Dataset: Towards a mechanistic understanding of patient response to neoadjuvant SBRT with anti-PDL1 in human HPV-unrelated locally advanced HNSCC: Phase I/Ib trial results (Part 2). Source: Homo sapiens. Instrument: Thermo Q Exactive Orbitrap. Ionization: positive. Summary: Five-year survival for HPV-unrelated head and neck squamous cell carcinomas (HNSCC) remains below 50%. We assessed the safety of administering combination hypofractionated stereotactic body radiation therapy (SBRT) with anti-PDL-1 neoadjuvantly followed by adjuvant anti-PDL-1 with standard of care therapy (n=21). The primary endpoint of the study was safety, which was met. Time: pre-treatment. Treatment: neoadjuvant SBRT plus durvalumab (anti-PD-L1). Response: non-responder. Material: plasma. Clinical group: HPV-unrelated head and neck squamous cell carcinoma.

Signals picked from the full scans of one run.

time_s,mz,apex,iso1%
250,181.033,5.2e4,-
250,117.028,9.8e4,-
250,238.462,5.8e4,-
250,190.050,4.7e4,-
250,191.001,4.2e4,-
250,136.022,3.9e4,-
251,367.991,8.2e4,-
251,96.515,6.3e4,-
251,167.991,4.6e4,-
251,164.995,1.2e5,-
251,184.933,3.5e4,-
251,383.983,6.9e4,-
251,172.996,6.8e4,-
251,183.985,6.1e4,-
251,117.935,5.8e4,-
251,94.547,4.9e4,-
251,172.018,4.5e4,-
252,84.057,2.0e5,-
252,159.965,8.7e4,-
252,209.946,5.2e4,-
252,202.974,4.7e4,-
252,94.065,4.5e4,-
252,85.066,3.1e4,-
252,129.959,5.3e4,-
253,105.091,2.7e4,-
253,202.509,6.8e4,-
253,389.988,3.8e4,-
254,357.008,4.4e4,-
254,153.033,2.9e4,-
254,356.009,8.5e4,-
254,187.984,5.7e4,-
254,342.015,4.6e4,-
254,325.881,2.8e4,-
255,130.050,3.4e4,-
255,81.053,3.2e4,-
256,90.008,8.5e4,-
256,159.006,4.6e4,-
256,359.007,3.9e4,-
256,136.022,3.7e4,-
256,183.102,3.4e4,-
256,378.041,3.4e4,-
256,238.927,3.0e4,-
257,96.044,3.0e4,-
257,290.912,2.8e4,-
257,112.519,2.8e5,-
257,355.011,9.1e4,-
257,237.954,7.8e4,-
257,332.917,4.2e4,-
257,310.022,3.9e4,-
257,181.996,3.9e4,-
257,363.035,3.6e4,-
257,207.985,3.5e4,-
257,91.507,4.0e4,-
258,354.285,3.5e4,-
258,144.065,3.3e4,-
258,118.065,3.1e4,-
258,308.857,3.1e4,-
259,132.035,9.7e4,-
259,236.957,7.4e4,-
259,183.102,3.7e4,-
259,228.232,3.4e4,-
259,389.988,3.0e4,-
259,127.075,3.6e4,-
259,250.941,3.1e4,-
259,153.033,3.0e4,-
259,87.044,3.3e4,-
260,163.075,2.6e4,-
260,91.009,2.5e4,-
260,112.519,2.0e5,-
260,202.974,3.1e4,-
261,101.011,3.9e4,-
261,135.926,3.3e4,-
261,322.885,2.3e4,-
263,183.986,4.0e4,-
263,118.527,4.0e4,-
263,180.034,3.3e4,-
263,148.097,3.2e4,-
263,190.050,2.9e4,-
263,138.055,2.7e4,-
264,118.028,3.5e4,-
264,157.122,2.6e4,-
264,97.065,2.5e4,-
264,112.520,1.5e5,-
264,296.863,2.6e4,-
265,101.011,4.2e4,-
265,179.991,3.0e4,-
266,110.522,3.4e5,-
266,324.883,3.7e4,-
266,198.978,3.5e4,-
266,212.003,3.0e4,-
266,153.033,2.9e4,-
266,94.065,2.8e4,-
266,194.117,2.8e4,-
266,142.097,2.8e4,-
266,97.040,2.8e4,-
266,112.076,2.7e4,-
266,126.103,1.4e5,-
266,135.102,4.1e4,-
266,152.071,3.5e4,-
266,357.008,3.2e4,-
266,142.123,3.1e4,-
266,204.989,2.8e4,-
266,190.967,2.6e4,-
266,127.087,2.5e4,-
266,169.960,2.5e4,-
267,252.943,2.6e4,-
268,112.520,1.3e5,-
268,220.051,2.3e4,-
268,109.022,2.0e5,-
268,187.931,3.4e4,-
268,138.055,2.6e4,-
268,157.948,2.5e4,-
269,105.520,3.5e4,-
269,94.545,2.4e4,-
269,183.985,3.2e4,-
269,128.071,3.0e4,-
269,285.909,2.9e4,-
269,136.022,2.7e4,-
269,112.076,2.6e4,-
269,227.200,2.3e4,-
270,113.107,3.1e4,-
270,127.087,3.0e4,-
270,107.019,2.7e4,-
271,171.138,2.5e4,-
271,92.071,2.3e4,-
271,190.050,2.2e4,-
271,109.022,1.3e5,-
271,112.520,1.0e5,-
271,157.994,5.5e4,-
271,101.012,4.3e4,-
271,117.935,2.5e4,-
272,229.012,2.7e4,-
272,83.085,2.4e4,-
272,357.007,2.8e4,-
272,142.098,2.8e4,-
272,129.054,2.4e4,-
272,281.922,2.4e4,-
272,75.935,2.2e4,-
272,135.926,3.3e4,-
272,115.039,2.1e4,-
273,287.980,2.5e4,-
274,389.988,2.4e4,-
275,323.885,4.4e4,-
275,110.519,2.6e4,-
275,192.967,2.4e4,-
275,173.977,2.3e4,-
275,202.996,2.3e4,-
275,292.887,2.6e4,-
275,221.994,2.5e4,-
276,110.522,1.2e5,-
276,296.863,2.6e4,-
276,135.117,2.5e4,-
276,127.112,2.5e4,-
277,252.944,3.2e4,-
277,137.096,2.9e4,-
277,363.035,2.9e4,-
277,195.138,2.5e4,-
277,129.091,2.4e4,-
277,145.134,2.2e4,-
277,141.102,2.2e4,-
277,204.989,2.1e4,-
277,169.960,2.4e4,-
278,185.154,2.5e4,-
278,99.014,1.3e5,-
278,118.527,2.8e4,-
279,181.122,2.7e4,-
279,183.138,2.7e4,-
279,287.980,2.0e4,-
280,139.039,2.7e4,-
280,120.965,2.3e4,-
280,195.138,2.8e4,-
281,190.050,2.2e4,-
281,212.003,2.2e4,-
281,125.961,2.2e4,-
281,296.863,2.2e4,-
281,200.991,3.0e4,-
281,135.102,2.9e4,-
281,153.033,2.8e4,-
281,136.022,2.5e4,-
282,105.520,2.5e4,-
282,149.988,2.2e4,-
282,213.185,2.1e4,-
283,185.154,2.3e4,-
283,187.008,2.5e4,-
283,281.922,2.4e4,-
284,183.138,2.0e4,-
284,135.926,3.2e4,-
284,101.096,2.6e4,-
284,219.966,2.4e4,-
284,112.076,2.4e4,-
285,354.285,3.0e4,-
285,126.055,3.0e4,-
285,170.949,2.8e4,-
285,145.960,2.7e4,-
285,204.989,2.3e4,-
285,75.935,2.1e4,-
285,111.044,2.0e4,-
285,102.508,3.0e4,-
285,323.885,2.8e4,-
286,209.154,2.7e4,-
286,109.022,8.2e4,-
286,173.960,2.9e4,-
286,153.938,2.6e4,-
286,110.009,2.3e4,-
287,107.019,3.2e4,-
287,135.080,2.6e4,-
287,159.113,2.0e4,-
288,129.091,2.6e4,-
288,241.216,2.4e4,-
288,139.039,2.4e4,-
288,111.080,2.4e4,-
288,113.107,2.2e4,-
288,195.088,2.1e4,-
289,95.044,2.5e4,-
289,182.948,3.3e4,-
289,129.054,2.5e4,-
289,193.999,2.3e4,-
289,169.960,2.3e4,-
289,201.991,2.2e4,-
289,137.079,2.1e4,-
289,165.091,2.1e4,-
289,229.012,2.0e4,-
290,112.520,7.9e4,-
290,148.933,2.6e4,-
290,115.039,2.5e4,-
290,163.940,2.1e4,-
291,105.520,2.2e4,-
292,354.285,2.5e4,-
292,75.935,2.3e4,-
292,102.536,2.2e4,-
292,183.138,2.1e4,-
292,99.014,9.2e4,-
293,70.492,2.6e4,-
293,237.221,1.8e4,-
294,114.073,2.4e4,-
294,292.887,2.6e4,-
294,157.097,2.3e4,-
294,152.036,2.1e4,-
295,99.092,2.9e4,-
295,135.102,2.7e4,-
295,201.991,2.6e4,-
295,195.138,2.6e4,-
295,120.965,2.2e4,-
296,153.033,2.5e4,-
296,97.065,2.4e4,-
296,129.054,2.4e4,-
296,173.117,2.2e4,-
296,355.011,2.4e4,-
298,208.029,3.0e4,-
298,219.966,2.2e4,-
298,213.185,2.2e4,-
298,84.960,2.8e4,-
298,129.054,2.5e4,-
